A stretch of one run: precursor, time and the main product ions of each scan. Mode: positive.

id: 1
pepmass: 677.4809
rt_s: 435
peak_list:
- mz: 154.0184
  intensity: 3
- mz: 173.1032
  intensity: 2
- mz: 218.1079
  intensity: 3
- mz: 266.1195
  intensity: 3
- mz: 337.0978
  intensity: 43
- mz: 338.0846
  intensity: 6
- mz: 339.1229
  intensity: 3
- mz: 365.0365
  intensity: 2
- mz: 365.1375
  intensity: 100
- mz: 366.1364
  intensity: 24
- mz: 367.1359
  intensity: 5
- mz: 417.2552
  intensity: 2
- mz: 641.4501
  intensity: 3
- mz: 677.4785
  intensity: 60

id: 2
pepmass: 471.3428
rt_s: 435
peak_list:
- mz: 91.0541
  intensity: 24
- mz: 125.0898
  intensity: 34
- mz: 175.1403
  intensity: 20
- mz: 189.1076
  intensity: 25
- mz: 191.1885
  intensity: 21
- mz: 249.1812
  intensity: 25
- mz: 368.3620
  intensity: 21
- mz: 373.4585
  intensity: 19
- mz: 411.3043
  intensity: 32
- mz: 427.3713
  intensity: 22
- mz: 468.4026
  intensity: 28
- mz: 468.4323
  intensity: 31
- mz: 469.4450
  intensity: 75
- mz: 471.3362
  intensity: 100

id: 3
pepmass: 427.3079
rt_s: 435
peak_list:
- mz: 95.0826
  intensity: 16
- mz: 105.0708
  intensity: 18
- mz: 107.0813
  intensity: 13
- mz: 173.1169
  intensity: 14
- mz: 241.1996
  intensity: 15
- mz: 271.2445
  intensity: 13
- mz: 299.2558
  intensity: 19
- mz: 311.2566
  intensity: 19
- mz: 382.3156
  intensity: 14
- mz: 409.3420
  intensity: 22
- mz: 411.3329
  intensity: 16
- mz: 411.3615
  intensity: 30
- mz: 425.3016
  intensity: 16
- mz: 427.3121
  intensity: 100

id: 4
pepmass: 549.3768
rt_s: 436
peak_list:
- mz: 161.0945
  intensity: 4
- mz: 213.1420
  intensity: 4
- mz: 215.0612
  intensity: 5
- mz: 243.1208
  intensity: 4
- mz: 281.2330
  intensity: 5
- mz: 307.2401
  intensity: 4
- mz: 337.0973
  intensity: 31
- mz: 339.1177
  intensity: 8
- mz: 431.1007
  intensity: 4
- mz: 511.3399
  intensity: 5
- mz: 546.3962
  intensity: 6
- mz: 547.3112
  intensity: 5
- mz: 547.3531
  intensity: 5
- mz: 549.3743
  intensity: 100

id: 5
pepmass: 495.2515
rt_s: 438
peak_list:
- mz: 237.1577
  intensity: 6
- mz: 256.1718
  intensity: 4
- mz: 283.1678
  intensity: 7
- mz: 289.2166
  intensity: 4
- mz: 307.3047
  intensity: 4
- mz: 383.0135
  intensity: 4
- mz: 435.2935
  intensity: 4
- mz: 439.1851
  intensity: 17
- mz: 440.1784
  intensity: 5
- mz: 461.3054
  intensity: 4
- mz: 479.3337
  intensity: 4
- mz: 493.3172
  intensity: 15
- mz: 493.3514
  intensity: 5
- mz: 495.2585
  intensity: 100

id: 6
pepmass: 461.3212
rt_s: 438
peak_list:
- mz: 180.1487
  intensity: 8
- mz: 233.1514
  intensity: 8
- mz: 243.1203
  intensity: 8
- mz: 423.3364
  intensity: 12
- mz: 425.3487
  intensity: 9
- mz: 440.3691
  intensity: 16
- mz: 441.3546
  intensity: 12
- mz: 442.3523
  intensity: 20
- mz: 447.4201
  intensity: 8
- mz: 458.3155
  intensity: 8
- mz: 458.3834
  intensity: 9
- mz: 459.3194
  intensity: 10
- mz: 459.3459
  intensity: 13
- mz: 461.3237
  intensity: 100

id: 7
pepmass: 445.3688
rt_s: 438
peak_list:
- mz: 136.0894
  intensity: 23
- mz: 159.0780
  intensity: 21
- mz: 159.1100
  intensity: 29
- mz: 199.1502
  intensity: 20
- mz: 233.0453
  intensity: 22
- mz: 254.1636
  intensity: 24
- mz: 256.2583
  intensity: 21
- mz: 287.2032
  intensity: 22
- mz: 291.2127
  intensity: 20
- mz: 343.1530
  intensity: 21
- mz: 383.3343
  intensity: 21
- mz: 405.2010
  intensity: 29
- mz: 409.3300
  intensity: 25
- mz: 443.3363
  intensity: 100

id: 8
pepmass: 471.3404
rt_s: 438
peak_list:
- mz: 95.0875
  intensity: 22
- mz: 113.0248
  intensity: 32
- mz: 143.0811
  intensity: 13
- mz: 155.1046
  intensity: 15
- mz: 191.1741
  intensity: 24
- mz: 203.0191
  intensity: 22
- mz: 217.1607
  intensity: 15
- mz: 261.1070
  intensity: 16
- mz: 287.0783
  intensity: 23
- mz: 343.1428
  intensity: 18
- mz: 371.2126
  intensity: 18
- mz: 411.3354
  intensity: 14
- mz: 468.4378
  intensity: 21
- mz: 471.3352
  intensity: 100

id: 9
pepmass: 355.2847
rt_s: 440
peak_list:
- mz: 109.0976
  intensity: 60
- mz: 179.1309
  intensity: 63
- mz: 214.0784
  intensity: 64
- mz: 215.1692
  intensity: 57
- mz: 216.1756
  intensity: 76
- mz: 245.2260
  intensity: 73
- mz: 265.2565
  intensity: 89
- mz: 266.2060
  intensity: 52
- mz: 285.2091
  intensity: 49
- mz: 313.2936
  intensity: 55
- mz: 331.3077
  intensity: 100
- mz: 332.2789
  intensity: 88
- mz: 340.2931
  intensity: 56
- mz: 353.2826
  intensity: 61

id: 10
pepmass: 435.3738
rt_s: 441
peak_list:
- mz: 89.0600
  intensity: 100
- mz: 103.0766
  intensity: 60
- mz: 133.0788
  intensity: 80
- mz: 137.0767
  intensity: 61
- mz: 163.1587
  intensity: 57
- mz: 239.1416
  intensity: 90
- mz: 251.0779
  intensity: 69
- mz: 255.1412
  intensity: 61
- mz: 337.2397
  intensity: 63
- mz: 339.3008
  intensity: 64
- mz: 377.3001
  intensity: 55
- mz: 416.3478
  intensity: 75
- mz: 417.2920
  intensity: 55
- mz: 419.3416
  intensity: 63

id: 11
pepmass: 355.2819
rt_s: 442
peak_list:
- mz: 97.0987
  intensity: 13
- mz: 113.0863
  intensity: 15
- mz: 118.0889
  intensity: 21
- mz: 125.1385
  intensity: 14
- mz: 126.1111
  intensity: 13
- mz: 132.0915
  intensity: 16
- mz: 149.1335
  intensity: 16
- mz: 203.1105
  intensity: 13
- mz: 233.0732
  intensity: 14
- mz: 263.2604
  intensity: 12
- mz: 280.1185
  intensity: 19
- mz: 295.0298
  intensity: 14
- mz: 332.3398
  intensity: 12
- mz: 355.2788
  intensity: 100

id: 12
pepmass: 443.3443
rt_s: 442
peak_list:
- mz: 134.0962
  intensity: 50
- mz: 176.1168
  intensity: 46
- mz: 183.0932
  intensity: 62
- mz: 217.1157
  intensity: 61
- mz: 245.1839
  intensity: 44
- mz: 253.1907
  intensity: 51
- mz: 382.4247
  intensity: 50
- mz: 424.3182
  intensity: 52
- mz: 424.3591
  intensity: 44
- mz: 425.3428
  intensity: 48
- mz: 425.3712
  intensity: 76
- mz: 426.3355
  intensity: 44
- mz: 441.2589
  intensity: 58
- mz: 441.3148
  intensity: 100

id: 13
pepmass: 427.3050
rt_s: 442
peak_list:
- mz: 97.1049
  intensity: 59
- mz: 99.1208
  intensity: 67
- mz: 160.1272
  intensity: 62
- mz: 165.0946
  intensity: 69
- mz: 175.1527
  intensity: 67
- mz: 190.0800
  intensity: 69
- mz: 203.1406
  intensity: 83
- mz: 233.0427
  intensity: 64
- mz: 269.1627
  intensity: 79
- mz: 278.1889
  intensity: 68
- mz: 321.2454
  intensity: 70
- mz: 389.3449
  intensity: 73
- mz: 411.3582
  intensity: 87
- mz: 425.3295
  intensity: 100

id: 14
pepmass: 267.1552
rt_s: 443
peak_list:
- mz: 127.0845
  intensity: 10
- mz: 167.1395
  intensity: 15
- mz: 195.1367
  intensity: 3
- mz: 209.1216
  intensity: 13
- mz: 249.1438
  intensity: 12
- mz: 267.1548
  intensity: 100

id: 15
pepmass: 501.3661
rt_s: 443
peak_list:
- mz: 211.1345
  intensity: 70
- mz: 231.0249
  intensity: 62
- mz: 243.1116
  intensity: 73
- mz: 245.1371
  intensity: 100
- mz: 261.2234
  intensity: 58
- mz: 262.1062
  intensity: 68
- mz: 275.1290
  intensity: 92
- mz: 307.2393
  intensity: 78
- mz: 321.2299
  intensity: 61
- mz: 465.3521
  intensity: 58
- mz: 481.3589
  intensity: 85
- mz: 485.4010
  intensity: 74
- mz: 499.3275
  intensity: 73
- mz: 499.3763
  intensity: 100

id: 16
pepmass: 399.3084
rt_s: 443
peak_list:
- mz: 97.0704
  intensity: 10
- mz: 125.0561
  intensity: 8
- mz: 127.1126
  intensity: 7
- mz: 160.1221
  intensity: 8
- mz: 212.1435
  intensity: 10
- mz: 245.2273
  intensity: 8
- mz: 255.2292
  intensity: 10
- mz: 281.1645
  intensity: 9
- mz: 381.3246
  intensity: 9
- mz: 383.2861
  intensity: 9
- mz: 383.3319
  intensity: 10
- mz: 397.2858
  intensity: 16
- mz: 397.3399
  intensity: 8
- mz: 399.3054
  intensity: 100

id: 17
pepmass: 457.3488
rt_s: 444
peak_list:
- mz: 155.0826
  intensity: 13
- mz: 181.1483
  intensity: 16
- mz: 185.1248
  intensity: 13
- mz: 189.0937
  intensity: 13
- mz: 233.1973
  intensity: 12
- mz: 283.1793
  intensity: 12
- mz: 327.1935
  intensity: 13
- mz: 379.2953
  intensity: 15
- mz: 396.3736
  intensity: 13
- mz: 437.3415
  intensity: 17
- mz: 440.3323
  intensity: 13
- mz: 441.3000
  intensity: 13
- mz: 455.3321
  intensity: 20
- mz: 457.3448
  intensity: 100

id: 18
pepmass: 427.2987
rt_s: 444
peak_list:
- mz: 97.1006
  intensity: 42
- mz: 148.1190
  intensity: 41
- mz: 163.1281
  intensity: 39
- mz: 201.1398
  intensity: 47
- mz: 254.1960
  intensity: 44
- mz: 283.2491
  intensity: 49
- mz: 297.1157
  intensity: 42
- mz: 299.2435
  intensity: 100
- mz: 385.3128
  intensity: 43
- mz: 409.3366
  intensity: 50
- mz: 425.2194
  intensity: 45
- mz: 425.2658
  intensity: 72
- mz: 425.2829
  intensity: 89
- mz: 425.3394
  intensity: 62

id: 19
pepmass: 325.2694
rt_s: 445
peak_list:
- mz: 109.1059
  intensity: 5
- mz: 133.1042
  intensity: 5
- mz: 143.1105
  intensity: 6
- mz: 149.1355
  intensity: 4
- mz: 153.1265
  intensity: 5
- mz: 179.1754
  intensity: 6
- mz: 185.0501
  intensity: 5
- mz: 209.1987
  intensity: 4
- mz: 226.1910
  intensity: 4
- mz: 251.1671
  intensity: 7
- mz: 285.2578
  intensity: 4
- mz: 285.2958
  intensity: 7
- mz: 307.1901
  intensity: 5
- mz: 325.2676
  intensity: 100

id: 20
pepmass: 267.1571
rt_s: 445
peak_list:
- mz: 111.1179
  intensity: 93
- mz: 209.0854
  intensity: 91
- mz: 210.0873
  intensity: 100
- mz: 224.2534
  intensity: 24
- mz: 234.9887
  intensity: 100
- mz: 251.1823
  intensity: 84
- mz: 265.1185
  intensity: 93

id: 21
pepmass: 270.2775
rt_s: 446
peak_list:
- mz: 98.1031
  intensity: 6
- mz: 111.1208
  intensity: 5
- mz: 115.0642
  intensity: 6
- mz: 132.0846
  intensity: 4
- mz: 142.1455
  intensity: 3
- mz: 163.1525
  intensity: 2
- mz: 177.1665
  intensity: 4
- mz: 234.1238
  intensity: 2
- mz: 239.2284
  intensity: 1
- mz: 251.2442
  intensity: 3
- mz: 270.2805
  intensity: 100

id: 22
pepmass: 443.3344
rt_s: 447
peak_list:
- mz: 121.0972
  intensity: 13
- mz: 137.1300
  intensity: 10
- mz: 161.0792
  intensity: 13
- mz: 173.0935
  intensity: 10
- mz: 233.0737
  intensity: 23
- mz: 241.1680
  intensity: 10
- mz: 265.2542
  intensity: 11
- mz: 271.2328
  intensity: 11
- mz: 337.2679
  intensity: 10
- mz: 341.2394
  intensity: 16
- mz: 407.3515
  intensity: 13
- mz: 425.3503
  intensity: 28
- mz: 441.3374
  intensity: 41
- mz: 443.3364
  intensity: 100

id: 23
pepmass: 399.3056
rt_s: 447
peak_list:
- mz: 77.0410
  intensity: 13
- mz: 83.0875
  intensity: 17
- mz: 151.1512
  intensity: 20
- mz: 167.0557
  intensity: 11
- mz: 179.1818
  intensity: 11
- mz: 201.1128
  intensity: 9
- mz: 217.1932
  intensity: 8
- mz: 239.2389
  intensity: 14
- mz: 251.2407
  intensity: 12
- mz: 311.2788
  intensity: 11
- mz: 343.2310
  intensity: 9
- mz: 397.2563
  intensity: 15
- mz: 397.3190
  intensity: 28
- mz: 399.3086
  intensity: 100

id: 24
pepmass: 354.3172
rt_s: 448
peak_list:
- mz: 93.0553
  intensity: 16
- mz: 95.0915
  intensity: 18
- mz: 299.2660
  intensity: 20
- mz: 300.0578
  intensity: 18
- mz: 303.2628
  intensity: 26
- mz: 313.2896
  intensity: 25
- mz: 331.2801
  intensity: 44
- mz: 331.3106
  intensity: 68
- mz: 332.3056
  intensity: 28
- mz: 333.3092
  intensity: 15
- mz: 337.2530
  intensity: 17
- mz: 338.3260
  intensity: 15
- mz: 349.3166
  intensity: 26
- mz: 354.3129
  intensity: 100

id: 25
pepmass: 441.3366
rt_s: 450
peak_list:
- mz: 81.0723
  intensity: 65
- mz: 95.0853
  intensity: 100
- mz: 109.0898
  intensity: 70
- mz: 205.1949
  intensity: 77
- mz: 219.1715
  intensity: 73
- mz: 221.1623
  intensity: 85
- mz: 233.0832
  intensity: 71
- mz: 245.1834
  intensity: 71
- mz: 295.2180
  intensity: 64
- mz: 313.2586
  intensity: 60
- mz: 383.3384
  intensity: 66
- mz: 423.3019
  intensity: 79
- mz: 423.3524
  intensity: 95
- mz: 439.3340
  intensity: 63

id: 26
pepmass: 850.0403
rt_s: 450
peak_list:
- mz: 141.1252
  intensity: 13
- mz: 245.8783
  intensity: 13
- mz: 365.1390
  intensity: 13
- mz: 452.9276
  intensity: 18
- mz: 526.2982
  intensity: 14
- mz: 543.9554
  intensity: 13
- mz: 563.9697
  intensity: 15
- mz: 583.9767
  intensity: 13
- mz: 675.9896
  intensity: 21
- mz: 807.9557
  intensity: 73
- mz: 807.9958
  intensity: 100
- mz: 808.9622
  intensity: 18
- mz: 809.0062
  intensity: 28
- mz: 848.4865
  intensity: 13

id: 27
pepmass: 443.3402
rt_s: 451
peak_list:
- mz: 107.0842
  intensity: 21
- mz: 109.0974
  intensity: 20
- mz: 179.0749
  intensity: 21
- mz: 191.1833
  intensity: 21
- mz: 201.1129
  intensity: 30
- mz: 203.1825
  intensity: 41
- mz: 217.1987
  intensity: 37
- mz: 245.1618
  intensity: 22
- mz: 285.1888
  intensity: 20
- mz: 423.3604
  intensity: 52
- mz: 427.3185
  intensity: 27
- mz: 441.3224
  intensity: 53
- mz: 441.3714
  intensity: 37
- mz: 443.3347
  intensity: 100

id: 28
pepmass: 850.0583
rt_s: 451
peak_list:
- mz: 95.0892
  intensity: 9
- mz: 292.1759
  intensity: 10
- mz: 319.9400
  intensity: 9
- mz: 383.2939
  intensity: 10
- mz: 409.9555
  intensity: 11
- mz: 431.9535
  intensity: 10
- mz: 583.9752
  intensity: 10
- mz: 676.9818
  intensity: 10
- mz: 807.8875
  intensity: 11
- mz: 807.9262
  intensity: 10
- mz: 807.9998
  intensity: 100
- mz: 809.0026
  intensity: 18
- mz: 847.5574
  intensity: 12
- mz: 850.0552
  intensity: 20

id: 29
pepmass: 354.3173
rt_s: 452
peak_list:
- mz: 95.0127
  intensity: 24
- mz: 97.0187
  intensity: 26
- mz: 98.9804
  intensity: 22
- mz: 155.1064
  intensity: 29
- mz: 171.1107
  intensity: 25
- mz: 235.1521
  intensity: 32
- mz: 257.1754
  intensity: 24
- mz: 313.3023
  intensity: 24
- mz: 314.2901
  intensity: 28
- mz: 331.2799
  intensity: 51
- mz: 332.3199
  intensity: 20
- mz: 337.2484
  intensity: 22
- mz: 349.3198
  intensity: 25
- mz: 354.3190
  intensity: 100

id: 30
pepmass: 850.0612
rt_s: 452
peak_list:
- mz: 189.1136
  intensity: 9
- mz: 231.1496
  intensity: 9
- mz: 236.9245
  intensity: 9
- mz: 306.0200
  intensity: 9
- mz: 479.2845
  intensity: 9
- mz: 543.9432
  intensity: 10
- mz: 675.9885
  intensity: 29
- mz: 678.0596
  intensity: 9
- mz: 807.8631
  intensity: 13
- mz: 807.9160
  intensity: 15
- mz: 808.0080
  intensity: 100
- mz: 809.0036
  intensity: 11
- mz: 847.5444
  intensity: 13
- mz: 850.0519
  intensity: 37

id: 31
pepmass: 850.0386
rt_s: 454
peak_list:
- mz: 359.9612
  intensity: 15
- mz: 396.7881
  intensity: 12
- mz: 543.9434
  intensity: 18
- mz: 551.2285
  intensity: 14
- mz: 583.9849
  intensity: 12
- mz: 593.5888
  intensity: 12
- mz: 675.9885
  intensity: 23
- mz: 807.8594
  intensity: 13
- mz: 807.9641
  intensity: 80
- mz: 807.9976
  intensity: 100
- mz: 808.9827
  intensity: 18
- mz: 847.5616
  intensity: 18
- mz: 847.6072
  intensity: 13
- mz: 850.0386
  intensity: 61

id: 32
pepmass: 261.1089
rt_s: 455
peak_list:
- mz: 190.8862
  intensity: 2
- mz: 259.1369
  intensity: 4
- mz: 261.1088
  intensity: 100

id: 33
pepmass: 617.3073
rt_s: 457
peak_list:
- mz: 179.0647
  intensity: 8
- mz: 203.0224
  intensity: 7
- mz: 251.1016
  intensity: 9
- mz: 259.0216
  intensity: 12
- mz: 269.1180
  intensity: 11
- mz: 315.0923
  intensity: 13
- mz: 333.1006
  intensity: 11
- mz: 337.1015
  intensity: 8
- mz: 389.1802
  intensity: 8
- mz: 425.3831
  intensity: 7
- mz: 515.2292
  intensity: 7
- mz: 615.3601
  intensity: 14
- mz: 615.4246
  intensity: 23
- mz: 617.3078
  intensity: 100

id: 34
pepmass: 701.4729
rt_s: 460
peak_list:
- mz: 139.0258
  intensity: 4
- mz: 177.1083
  intensity: 4
- mz: 233.0650
  intensity: 4
- mz: 325.0521
  intensity: 5
- mz: 337.1070
  intensity: 6
- mz: 363.1684
  intensity: 5
- mz: 369.1554
  intensity: 4
- mz: 421.1260
  intensity: 4
- mz: 491.3282
  intensity: 4
- mz: 543.3270
  intensity: 4
- mz: 635.2364
  intensity: 4
- mz: 699.4136
  intensity: 8
- mz: 699.4819
  intensity: 4
- mz: 701.4719
  intensity: 100

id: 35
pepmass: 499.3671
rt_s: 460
peak_list:
- mz: 97.0626
  intensity: 18
- mz: 109.0847
  intensity: 13
- mz: 135.0741
  intensity: 13
- mz: 149.0994
  intensity: 17
- mz: 153.1354
  intensity: 17
- mz: 171.0692
  intensity: 14
- mz: 285.3348
  intensity: 14
- mz: 287.2030
  intensity: 12
- mz: 301.2540
  intensity: 18
- mz: 463.3681
  intensity: 17
- mz: 497.3247
  intensity: 16
- mz: 497.3575
  intensity: 42
- mz: 497.3977
  intensity: 28
- mz: 499.3680
  intensity: 100

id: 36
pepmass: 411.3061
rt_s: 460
peak_list:
- mz: 97.0708
  intensity: 8
- mz: 109.0719
  intensity: 11
- mz: 121.0993
  intensity: 7
- mz: 123.1197
  intensity: 10
- mz: 175.1188
  intensity: 6
- mz: 209.1285
  intensity: 5
- mz: 232.2044
  intensity: 7
- mz: 263.2375
  intensity: 6
- mz: 269.1852
  intensity: 6
- mz: 279.2162
  intensity: 6
- mz: 315.2169
  intensity: 6
- mz: 340.2109
  intensity: 5
- mz: 396.3490
  intensity: 5
- mz: 411.3081
  intensity: 100

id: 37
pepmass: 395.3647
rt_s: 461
peak_list:
- mz: 95.0795
  intensity: 18
- mz: 105.0585
  intensity: 17
- mz: 111.1167
  intensity: 24
- mz: 145.1064
  intensity: 22
- mz: 147.0875
  intensity: 17
- mz: 147.1151
  intensity: 18
- mz: 175.1528
  intensity: 22
- mz: 189.1536
  intensity: 24
- mz: 199.1208
  intensity: 18
- mz: 233.2012
  intensity: 17
- mz: 241.1934
  intensity: 40
- mz: 287.2622
  intensity: 20
- mz: 289.2905
  intensity: 17
- mz: 395.3650
  intensity: 100

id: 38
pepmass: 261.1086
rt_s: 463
peak_list:
- mz: 153.1191
  intensity: 3
- mz: 183.1378
  intensity: 2
- mz: 198.1559
  intensity: 4
- mz: 259.1261
  intensity: 3
- mz: 259.2437
  intensity: 4
- mz: 261.1107
  intensity: 100

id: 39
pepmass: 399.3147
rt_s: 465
peak_list:
- mz: 97.0429
  intensity: 25
- mz: 97.0652
  intensity: 100
- mz: 109.0992
  intensity: 31
- mz: 115.0726
  intensity: 42
- mz: 191.1815
  intensity: 24
- mz: 203.1568
  intensity: 18
- mz: 241.0588
  intensity: 23
- mz: 251.2012
  intensity: 18
- mz: 255.2018
  intensity: 19
- mz: 311.2907
  intensity: 21
- mz: 381.3314
  intensity: 27
- mz: 397.3129
  intensity: 25
- mz: 397.3293
  intensity: 24
- mz: 399.3121
  intensity: 92

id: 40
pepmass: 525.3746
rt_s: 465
peak_list:
- mz: 137.1353
  intensity: 7
- mz: 180.0344
  intensity: 6
- mz: 209.0820
  intensity: 4
- mz: 211.0168
  intensity: 4
- mz: 211.1302
  intensity: 5
- mz: 283.1452
  intensity: 4
- mz: 295.2103
  intensity: 6
- mz: 327.2159
  intensity: 6
- mz: 349.2645
  intensity: 4
- mz: 483.3358
  intensity: 4
- mz: 491.3186
  intensity: 5
- mz: 509.4162
  intensity: 5
- mz: 523.3558
  intensity: 38
- mz: 525.3751
  intensity: 100

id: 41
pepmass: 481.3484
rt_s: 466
peak_list:
- mz: 97.0694
  intensity: 3
- mz: 127.1142
  intensity: 5
- mz: 187.0960
  intensity: 3
- mz: 233.1895
  intensity: 3
- mz: 254.1868
  intensity: 4
- mz: 271.2388
  intensity: 3
- mz: 443.3494
  intensity: 3
- mz: 463.3676
  intensity: 5
- mz: 464.3750
  intensity: 5
- mz: 465.3520
  intensity: 4
- mz: 478.3848
  intensity: 3
- mz: 479.3281
  intensity: 9
- mz: 479.3716
  intensity: 3
- mz: 481.3483
  intensity: 100

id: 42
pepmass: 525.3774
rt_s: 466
peak_list:
- mz: 111.1117
  intensity: 20
- mz: 139.0802
  intensity: 20
- mz: 165.1250
  intensity: 25
- mz: 203.1789
  intensity: 37
- mz: 209.1178
  intensity: 27
- mz: 211.1350
  intensity: 32
- mz: 217.1511
  intensity: 21
- mz: 263.0005
  intensity: 26
- mz: 305.2025
  intensity: 19
- mz: 423.2543
  intensity: 22
- mz: 507.3528
  intensity: 21
- mz: 522.1570
  intensity: 26
- mz: 523.2937
  intensity: 32
- mz: 523.3557
  intensity: 100

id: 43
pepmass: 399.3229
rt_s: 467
peak_list:
- mz: 97.0624
  intensity: 66
- mz: 115.0635
  intensity: 98
- mz: 131.0740
  intensity: 87
- mz: 141.0579
  intensity: 70
- mz: 209.0659
  intensity: 94
- mz: 209.1561
  intensity: 94
- mz: 215.1142
  intensity: 59
- mz: 229.1830
  intensity: 78
- mz: 239.2203
  intensity: 67
- mz: 295.2269
  intensity: 64
- mz: 335.3352
  intensity: 69
- mz: 353.3456
  intensity: 100
- mz: 379.2986
  intensity: 89
- mz: 380.3072
  intensity: 81

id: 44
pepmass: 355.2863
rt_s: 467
peak_list:
- mz: 113.0707
  intensity: 27
- mz: 127.0715
  intensity: 22
- mz: 129.0849
  intensity: 30
- mz: 155.1120
  intensity: 24
- mz: 183.1169
  intensity: 26
- mz: 195.1778
  intensity: 23
- mz: 226.1944
  intensity: 24
- mz: 313.2620
  intensity: 24
- mz: 313.2913
  intensity: 61
- mz: 314.2973
  intensity: 45
- mz: 331.2461
  intensity: 23
- mz: 331.3062
  intensity: 100
- mz: 332.2922
  intensity: 43
- mz: 353.2402
  intensity: 26

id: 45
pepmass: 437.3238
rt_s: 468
peak_list:
- mz: 141.1318
  intensity: 11
- mz: 171.1184
  intensity: 8
- mz: 185.1282
  intensity: 10
- mz: 227.1878
  intensity: 8
- mz: 233.1455
  intensity: 13
- mz: 311.2714
  intensity: 42
- mz: 312.2809
  intensity: 15
- mz: 315.2326
  intensity: 10
- mz: 324.2210
  intensity: 9
- mz: 324.2466
  intensity: 8
- mz: 324.2810
  intensity: 31
- mz: 326.2710
  intensity: 8
- mz: 393.3221
  intensity: 8
- mz: 437.3221
  intensity: 100

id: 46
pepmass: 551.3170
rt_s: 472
peak_list:
- mz: 107.0837
  intensity: 7
- mz: 109.0973
  intensity: 9
- mz: 133.0889
  intensity: 7
- mz: 189.1116
  intensity: 7
- mz: 281.0573
  intensity: 7
- mz: 304.1412
  intensity: 8
- mz: 376.1591
  intensity: 7
- mz: 446.3857
  intensity: 8
- mz: 449.2628
  intensity: 10
- mz: 477.2099
  intensity: 7
- mz: 535.4164
  intensity: 8
- mz: 549.3271
  intensity: 7
- mz: 549.3829
  intensity: 22
- mz: 551.3214
  intensity: 100

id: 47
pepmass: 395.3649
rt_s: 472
peak_list:
- mz: 95.0514
  intensity: 88
- mz: 137.1268
  intensity: 62
- mz: 145.1001
  intensity: 55
- mz: 149.1163
  intensity: 67
- mz: 163.1433
  intensity: 66
- mz: 173.1342
  intensity: 63
- mz: 189.1480
  intensity: 56
- mz: 221.2316
  intensity: 57
- mz: 247.2546
  intensity: 70
- mz: 249.0571
  intensity: 85
- mz: 255.2101
  intensity: 63
- mz: 289.2975
  intensity: 51
- mz: 375.3111
  intensity: 100
- mz: 377.3022
  intensity: 71

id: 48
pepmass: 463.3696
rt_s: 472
peak_list:
- mz: 85.1053
  intensity: 14
- mz: 175.1357
  intensity: 13
- mz: 177.0964
  intensity: 18
- mz: 251.1568
  intensity: 24
- mz: 263.1639
  intensity: 15
- mz: 343.3288
  intensity: 36
- mz: 344.3376
  intensity: 15
- mz: 427.3509
  intensity: 50
- mz: 428.3517
  intensity: 45
- mz: 443.3693
  intensity: 22
- mz: 445.3683
  intensity: 100
- mz: 446.3729
  intensity: 18
- mz: 447.3916
  intensity: 17
- mz: 461.3681
  intensity: 17

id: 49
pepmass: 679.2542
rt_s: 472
peak_list:
- mz: 117.0913
  intensity: 6
- mz: 217.1214
  intensity: 6
- mz: 231.1584
  intensity: 6
- mz: 337.1084
  intensity: 32
- mz: 338.1000
  intensity: 16
- mz: 349.2800
  intensity: 7
- mz: 365.1353
  intensity: 100
- mz: 366.0889
  intensity: 6
- mz: 366.1377
  intensity: 29
- mz: 495.3296
  intensity: 6
- mz: 517.4179
  intensity: 7
- mz: 597.9440
  intensity: 6
- mz: 659.4748
  intensity: 6
- mz: 677.4927
  intensity: 10

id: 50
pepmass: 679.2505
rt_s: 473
peak_list:
- mz: 75.0452
  intensity: 4
- mz: 99.0848
  intensity: 5
- mz: 117.0883
  intensity: 5
- mz: 215.1697
  intensity: 6
- mz: 261.1031
  intensity: 5
- mz: 337.0996
  intensity: 56
- mz: 338.1094
  intensity: 10
- mz: 339.1844
  intensity: 6
- mz: 343.1239
  intensity: 4
- mz: 365.1332
  intensity: 100
- mz: 366.1371
  intensity: 24
- mz: 387.2212
  intensity: 5
- mz: 563.3705
  intensity: 7
- mz: 677.4367
  intensity: 7

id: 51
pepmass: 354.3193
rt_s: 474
peak_list:
- mz: 85.1067
  intensity: 92
- mz: 99.0843
  intensity: 98
- mz: 135.0724
  intensity: 56
- mz: 142.1047
  intensity: 56
- mz: 171.1417
  intensity: 58
- mz: 205.1627
  intensity: 51
- mz: 226.1667
  intensity: 61
- mz: 231.2212
  intensity: 66
- mz: 293.2818
  intensity: 60
- mz: 331.3129
  intensity: 61
- mz: 335.2422
  intensity: 95
- mz: 336.2772
  intensity: 48
- mz: 336.3164
  intensity: 55
- mz: 338.2622
  intensity: 100

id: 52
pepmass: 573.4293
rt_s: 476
peak_list:
- mz: 108.0910
  intensity: 2
- mz: 111.0833
  intensity: 2
- mz: 243.1818
  intensity: 2
- mz: 244.9721
  intensity: 2
- mz: 261.7896
  intensity: 2
- mz: 262.1132
  intensity: 2
- mz: 297.2462
  intensity: 2
- mz: 299.1913
  intensity: 2
- mz: 337.1075
  intensity: 3
- mz: 365.1397
  intensity: 4
- mz: 443.2640
  intensity: 2
- mz: 455.3493
  intensity: 2
- mz: 570.4035
  intensity: 2
- mz: 573.4306
  intensity: 100

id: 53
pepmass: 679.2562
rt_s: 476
peak_list:
- mz: 133.0844
  intensity: 7
- mz: 175.1232
  intensity: 12
- mz: 333.1936
  intensity: 8
- mz: 337.1027
  intensity: 77
- mz: 338.0880
  intensity: 14
- mz: 338.1115
  intensity: 15
- mz: 365.0517
  intensity: 11
- mz: 365.1352
  intensity: 100
- mz: 366.0988
  intensity: 8
- mz: 366.1296
  intensity: 27
- mz: 371.2529
  intensity: 10
- mz: 389.2764
  intensity: 8
- mz: 676.3402
  intensity: 8
- mz: 677.4249
  intensity: 7

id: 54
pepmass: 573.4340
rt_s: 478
peak_list:
- mz: 165.1306
  intensity: 30
- mz: 189.1212
  intensity: 38
- mz: 210.1341
  intensity: 38
- mz: 217.1096
  intensity: 30
- mz: 233.0510
  intensity: 35
- mz: 261.0997
  intensity: 48
- mz: 262.1125
  intensity: 39
- mz: 275.1285
  intensity: 33
- mz: 337.1103
  intensity: 56
- mz: 365.1486
  intensity: 28
- mz: 498.2734
  intensity: 34
- mz: 570.4057
  intensity: 41
- mz: 571.3773
  intensity: 100
- mz: 571.4411
  intensity: 62

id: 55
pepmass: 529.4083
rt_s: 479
peak_list:
- mz: 89.0651
  intensity: 6
- mz: 182.1111
  intensity: 8
- mz: 189.1643
  intensity: 9
- mz: 214.1220
  intensity: 10
- mz: 251.0139
  intensity: 7
- mz: 279.1786
  intensity: 7
- mz: 325.1239
  intensity: 7
- mz: 329.2527
  intensity: 11
- mz: 381.1443
  intensity: 7
- mz: 407.3365
  intensity: 11
- mz: 408.3409
  intensity: 9
- mz: 449.3241
  intensity: 7
- mz: 452.3892
  intensity: 8
- mz: 529.4066
  intensity: 100

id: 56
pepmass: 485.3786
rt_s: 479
peak_list:
- mz: 197.0749
  intensity: 1
- mz: 227.1342
  intensity: 2
- mz: 234.2101
  intensity: 2
- mz: 236.8514
  intensity: 1
- mz: 301.1280
  intensity: 2
- mz: 315.3562
  intensity: 1
- mz: 327.2607
  intensity: 1
- mz: 335.2986
  intensity: 1
- mz: 355.2757
  intensity: 3
- mz: 371.3322
  intensity: 1
- mz: 425.3095
  intensity: 2
- mz: 483.2889
  intensity: 2
- mz: 483.3984
  intensity: 2
- mz: 485.3789
  intensity: 100

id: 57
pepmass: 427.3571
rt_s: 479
peak_list:
- mz: 98.1040
  intensity: 52
- mz: 111.0761
  intensity: 53
- mz: 125.0546
  intensity: 49
- mz: 162.1036
  intensity: 49
- mz: 245.1967
  intensity: 48
- mz: 248.2277
  intensity: 47
- mz: 252.1793
  intensity: 81
- mz: 267.2711
  intensity: 53
- mz: 317.2423
  intensity: 48
- mz: 409.3416
  intensity: 50
- mz: 410.3210
  intensity: 72
- mz: 425.2230
  intensity: 55
- mz: 425.3082
  intensity: 60
- mz: 425.3688
  intensity: 100

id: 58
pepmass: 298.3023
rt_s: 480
peak_list:
- mz: 97.0955
  intensity: 54
- mz: 109.1038
  intensity: 32
- mz: 149.1374
  intensity: 62
- mz: 173.1300
  intensity: 48
- mz: 180.1471
  intensity: 60
- mz: 184.1402
  intensity: 52
- mz: 221.1732
  intensity: 45
- mz: 257.2382
  intensity: 60
- mz: 275.2529
  intensity: 54
- mz: 279.2283
  intensity: 100
- mz: 280.2322
  intensity: 40
- mz: 283.2648
  intensity: 40

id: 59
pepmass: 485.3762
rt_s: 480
peak_list:
- mz: 147.1123
  intensity: 4
- mz: 157.1003
  intensity: 3
- mz: 184.1104
  intensity: 4
- mz: 191.1777
  intensity: 4
- mz: 209.1100
  intensity: 4
- mz: 243.0073
  intensity: 5
- mz: 297.1973
  intensity: 4
- mz: 303.2228
  intensity: 4
- mz: 363.3108
  intensity: 4
- mz: 442.2686
  intensity: 4
- mz: 447.3888
  intensity: 5
- mz: 470.3354
  intensity: 6
- mz: 483.3423
  intensity: 4
- mz: 485.3803
  intensity: 100

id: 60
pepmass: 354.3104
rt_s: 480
peak_list:
- mz: 95.0171
  intensity: 16
- mz: 117.0740
  intensity: 11
- mz: 125.1336
  intensity: 24
- mz: 159.9635
  intensity: 12
- mz: 161.0831
  intensity: 14
- mz: 222.2137
  intensity: 14
- mz: 251.2426
  intensity: 22
- mz: 313.2852
  intensity: 12
- mz: 330.6503
  intensity: 17
- mz: 331.2453
  intensity: 26
- mz: 331.2955
  intensity: 29
- mz: 332.3049
  intensity: 28
- mz: 350.3265
  intensity: 18
- mz: 354.3156
  intensity: 100

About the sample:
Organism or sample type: Homo sapiens
Instrument: maXis
Sample: treatment: decomposition of donor body outdoors; material: skin swab; method: reverse phase C18, positive ESI, maXis II; extract: 80% methanol; clinical group: deceased
Dataset: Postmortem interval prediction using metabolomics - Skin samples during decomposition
